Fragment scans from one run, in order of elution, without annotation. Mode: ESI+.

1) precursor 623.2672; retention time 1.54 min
Ion m/z: 623.272 558.014 540.012 477.994 475.999 455.986 442.200 424.181 415.970 413.977 355.157 337.153 272.125 269.112 240.135 217.085 182.079 129.100
norm. int.: 70.6 35.9 94.3 46.2 30.9 26.0 76.4 45.4 30.5 25.2 39.7 24.1 45.8 26.7 76.4 26.0 23.7 100.0

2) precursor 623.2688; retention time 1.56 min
Ion m/z: 623.274 558.019 540.009 477.993 475.990 455.990 442.197 393.969 356.165 355.163 351.951 337.158 272.119 240.132 226.121 222.123 136.056 129.098
norm. int.: 85.9 79.6 100.0 52.9 55.8 36.4 70.4 34.9 53.4 100.0 36.4 54.4 34.5 65.1 41.2 37.9 34.9 73.8

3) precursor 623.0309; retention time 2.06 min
Ion m/z: 623.032 558.010 540.008 477.982 475.993 457.982 415.979 393.989
norm. int.: 87.1 24.0 100.0 45.3 27.2 18.4 24.0 21.4

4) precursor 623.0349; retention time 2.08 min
Ion m/z: 623.032 540.008 477.988 476.000 455.985 395.970 309.951
norm. int.: 65.6 100.0 30.0 42.4 24.1 18.5 22.1

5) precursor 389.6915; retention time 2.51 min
Ion m/z: 378.142 356.141 354.176 350.147 334.192 267.109 249.094 233.107 227.103 221.102 215.139 199.105 176.081 169.092 156.072 129.061 110.068 70.060
norm. int.: 10.1 10.0 13.8 7.7 8.4 14.3 8.0 7.6 22.7 15.4 38.0 9.1 7.7 8.6 10.6 8.3 100.0 41.1

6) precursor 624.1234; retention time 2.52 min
Ion m/z: 622.030 558.018 541.010 540.008 477.993 475.994 455.989 413.984 235.021 216.088 136.057
norm. int.: 100.0 10.8 3.5 17.5 5.1 4.8 3.7 4.2 3.2 3.5 8.6

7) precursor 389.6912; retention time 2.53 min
Ion m/z: 378.144 356.146 354.671 354.172 316.177 267.110 231.096 227.100 221.107 215.139 199.110 167.079 162.102 129.061 110.067 102.050 83.057 70.060
norm. int.: 10.3 7.5 7.7 11.3 6.5 16.3 8.1 21.7 12.7 52.3 11.0 8.3 8.2 7.8 100.0 12.7 7.0 31.9

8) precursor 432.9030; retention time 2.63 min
Ion m/z: 321.177 237.133 234.142 183.111 152.054 147.111 147.076 143.115 136.059 130.085 129.098 112.048 111.070 110.067 86.093 84.076 84.039 70.059
norm. int.: 11.7 15.8 13.3 18.5 24.7 22.3 13.5 17.4 39.2 16.7 26.8 14.1 11.7 87.7 17.4 100.0 12.0 40.1

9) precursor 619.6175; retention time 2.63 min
Ion m/z: 558.019 541.008 540.012 492.069 477.992 475.987 456.005 413.970 332.073 217.084 216.087 192.071 161.056 152.053 137.058 136.059 112.047 81.028
norm. int.: 11.5 4.8 21.9 5.7 8.9 6.0 6.2 5.5 8.6 5.7 29.4 4.8 7.0 9.8 6.3 100.0 62.2 27.2

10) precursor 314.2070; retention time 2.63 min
Ion m/z: 216.138 215.139 197.123 169.131 136.060 129.098 110.070 102.053 84.077 70.060
norm. int.: 6.7 100.0 6.3 9.7 5.5 17.4 9.6 5.5 15.1 25.0

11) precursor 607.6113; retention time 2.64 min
Ion m/z: 351.172 332.076 290.058 230.080 217.089 216.087 192.075 161.058 152.055 136.058 112.046 110.066 81.029
norm. int.: 5.2 7.2 7.2 5.7 9.4 41.5 14.1 10.1 13.2 90.6 100.0 6.0 10.6

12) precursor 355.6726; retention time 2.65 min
Ion m/z: 276.155 258.143 193.094 187.107 147.111 137.074 136.073 130.083 129.099 127.082 120.078 115.084 110.067 102.049 84.076 84.039 72.077 70.058
norm. int.: 6.5 14.4 18.5 18.1 9.7 7.8 100.0 11.6 28.6 5.1 5.1 6.8 11.4 4.9 19.2 9.1 5.4 10.7

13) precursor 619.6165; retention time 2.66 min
Ion m/z: 558.021 540.004 477.995 356.109 332.070 244.090 241.079 230.076 216.086 192.076 152.055 137.063 136.058 129.095 112.048 86.093 84.039 81.028
norm. int.: 7.7 18.9 9.6 7.5 8.7 7.2 10.2 12.2 32.0 18.9 24.6 13.8 100.0 7.7 57.7 7.7 9.0 16.8

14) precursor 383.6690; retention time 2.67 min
Ion m/z: 371.228 258.142 240.133 203.065 199.069 185.055 182.042 147.110 136.057 136.038 129.098 120.077 112.046 110.069 88.034 86.091 84.076 70.060
norm. int.: 18.6 16.1 41.2 22.7 16.6 46.5 15.7 17.0 22.3 19.7 100.0 13.7 27.1 20.1 49.0 56.4 58.9 15.3

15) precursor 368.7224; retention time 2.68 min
Ion m/z: 325.188 297.191 280.167 254.150 244.165 227.158 226.154 200.138 199.108 169.094 147.111 141.100 131.079 130.102 129.098 84.077 84.040 70.059
norm. int.: 5.0 6.2 7.2 6.4 28.2 9.2 38.6 5.2 5.3 6.8 8.1 5.7 10.9 9.5 100.0 40.8 6.4 45.7

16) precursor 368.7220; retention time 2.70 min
Ion m/z: 323.209 244.165 227.154 226.155 200.141 199.108 147.110 141.098 131.080 130.098 130.086 129.099 126.052 120.076 115.082 110.066 84.075 70.060
norm. int.: 7.8 27.1 5.6 42.5 5.6 6.6 17.0 8.4 7.0 6.7 6.2 100.0 6.6 8.3 6.1 9.5 42.5 42.0

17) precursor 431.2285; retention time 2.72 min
Ion m/z: 341.180 310.172 244.128 227.100 226.116 213.084 199.106 152.053 143.115 141.100 136.059 129.099 115.083 112.044 86.091 84.076 84.038 70.060
norm. int.: 18.3 29.7 22.5 27.0 15.1 14.7 35.3 22.2 15.8 38.6 20.2 87.8 15.1 13.9 20.3 50.6 17.0 100.0

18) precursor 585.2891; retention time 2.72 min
Ion m/z: 585.293 431.213 351.208 323.207 253.130 252.135 216.091 169.133 156.083 155.079 152.057 136.059 128.086 127.083 112.047 102.052 81.030 70.060
norm. int.: 10.7 13.2 8.0 16.7 8.3 34.9 9.6 12.1 13.7 100.0 8.8 31.8 13.1 85.1 33.2 6.7 6.4 12.8

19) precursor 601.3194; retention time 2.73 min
Ion m/z: 601.319 482.260 454.262 370.174 369.177 351.169 341.182 286.140 240.133 222.121 216.086 215.139 152.054 136.059 129.099 112.048 102.051 81.029
norm. int.: 35.5 33.7 22.7 14.7 100.0 50.1 13.9 11.7 50.0 20.5 18.5 37.8 42.9 74.5 46.6 34.8 10.1 12.0

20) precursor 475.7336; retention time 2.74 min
Ion m/z: 364.163 254.133 253.129 240.134 236.124 235.119 227.103 156.075 141.100 136.061 129.098 116.066 112.048 110.068 102.051 84.075 84.040 70.060
norm. int.: 12.0 16.8 84.1 30.7 12.8 49.5 15.2 100.0 10.8 16.4 52.5 10.9 11.1 42.5 31.3 36.4 14.3 33.8

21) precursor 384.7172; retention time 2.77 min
Ion m/z: 358.208 341.182 325.187 245.168 244.165 226.154 211.142 183.149 173.091 155.079 147.110 129.099 110.064 102.051 86.092 84.076 84.040 70.060
norm. int.: 21.7 11.7 19.5 10.9 100.0 13.2 25.4 42.0 39.6 41.1 31.6 21.8 12.3 38.5 11.7 17.8 28.9 48.7

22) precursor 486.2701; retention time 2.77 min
Ion m/z: 477.283 409.232 381.232 380.229 312.180 283.176 252.134 244.129 195.110 186.124 167.114 155.079 147.075 129.099 127.083 126.052 98.055 70.060
norm. int.: 16.0 10.0 12.0 54.9 12.7 39.0 16.9 55.8 18.2 17.8 10.6 91.2 9.8 51.6 100.0 31.2 11.0 35.7

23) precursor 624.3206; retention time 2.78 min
Ion m/z: 622.031 540.007 477.993 475.993 393.970 390.163 244.127 216.087 157.094 152.053 136.059 129.099 127.081 112.048 110.068 102.050 81.028 70.061
norm. int.: 100.0 11.4 6.2 5.7 3.5 4.2 9.6 11.7 9.5 12.6 35.5 5.4 4.5 19.6 6.2 4.3 3.9 13.4

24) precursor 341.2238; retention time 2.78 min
Ion m/z: 315.206 280.165 199.106 185.126 185.086 138.062 136.073 129.138 129.100 126.050 115.084 110.067 102.051 84.075 84.040 70.059
norm. int.: 5.6 19.6 5.5 14.7 5.4 8.3 9.1 6.9 14.6 5.4 7.9 100.0 7.3 36.7 10.0 16.9

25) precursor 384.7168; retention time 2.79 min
Ion m/z: 358.208 341.182 325.185 244.166 226.155 211.144 183.147 173.089 155.079 147.109 136.072 130.085 129.099 110.064 102.051 84.076 84.039 70.060
norm. int.: 16.6 14.1 19.4 100.0 11.2 25.6 53.9 34.6 48.7 32.2 12.4 14.6 40.1 12.5 31.8 19.5 26.9 48.1

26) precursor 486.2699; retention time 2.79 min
Ion m/z: 478.283 381.233 380.231 283.175 252.133 244.127 186.117 155.079 147.073 136.068 129.098 127.083 120.077 110.068 102.051 98.057 84.039 70.060
norm. int.: 10.7 10.6 52.2 42.5 14.1 47.5 20.3 80.0 11.7 22.7 39.7 100.0 12.8 11.7 10.4 16.0 12.3 51.1

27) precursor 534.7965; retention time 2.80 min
Ion m/z: 526.301 477.284 409.231 381.231 380.231 349.188 283.177 252.133 244.129 195.112 167.118 156.082 155.079 129.100 127.083 126.050 98.056 70.059
norm. int.: 20.8 20.8 18.5 16.4 68.4 17.3 44.7 26.0 40.5 23.9 20.4 19.4 100.0 14.7 86.4 20.4 21.3 47.6

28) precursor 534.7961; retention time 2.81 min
Ion m/z: 526.304 477.280 380.228 360.708 349.185 283.177 252.133 244.129 195.112 186.120 167.115 156.082 155.079 129.098 127.083 126.052 98.056 70.059
norm. int.: 17.3 18.9 58.4 11.0 10.5 50.1 32.6 42.9 28.4 12.3 11.6 10.2 95.9 26.4 100.0 35.8 26.8 55.1

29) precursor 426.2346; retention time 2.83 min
Ion m/z: 343.218 255.143 227.108 226.118 217.122 191.116 175.117 152.058 140.070 129.100 121.080 120.078 116.067 112.082 110.068 84.077 84.042 70.059
norm. int.: 7.7 14.5 13.1 7.7 8.1 13.4 11.8 8.0 8.4 17.3 16.2 100.0 9.3 15.2 22.0 11.8 8.1 33.0

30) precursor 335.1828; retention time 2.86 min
Ion m/z: 320.136 282.126 281.124 264.097 263.113 253.130 237.097 235.118 209.104 180.074 129.098 124.083 120.063 110.066 102.051 84.076 74.055 72.075
norm. int.: 11.6 15.5 100.0 26.1 39.9 15.3 7.4 27.1 17.8 11.5 14.2 30.3 13.5 8.0 13.3 13.8 12.1 16.1

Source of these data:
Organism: Homo sapiens
Mass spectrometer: maXis
Preparation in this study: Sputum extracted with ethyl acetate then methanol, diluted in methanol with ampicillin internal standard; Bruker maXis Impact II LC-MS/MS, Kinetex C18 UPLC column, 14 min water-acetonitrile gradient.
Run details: method: Bruker maXis Impact II, C18 reversed-phase LC-MS/MS; clinical group: cystic fibrosis; material: sputum; extract: ethyl acetate and methanol
Dataset: Longitudinal CF Sputum Samples
Accession: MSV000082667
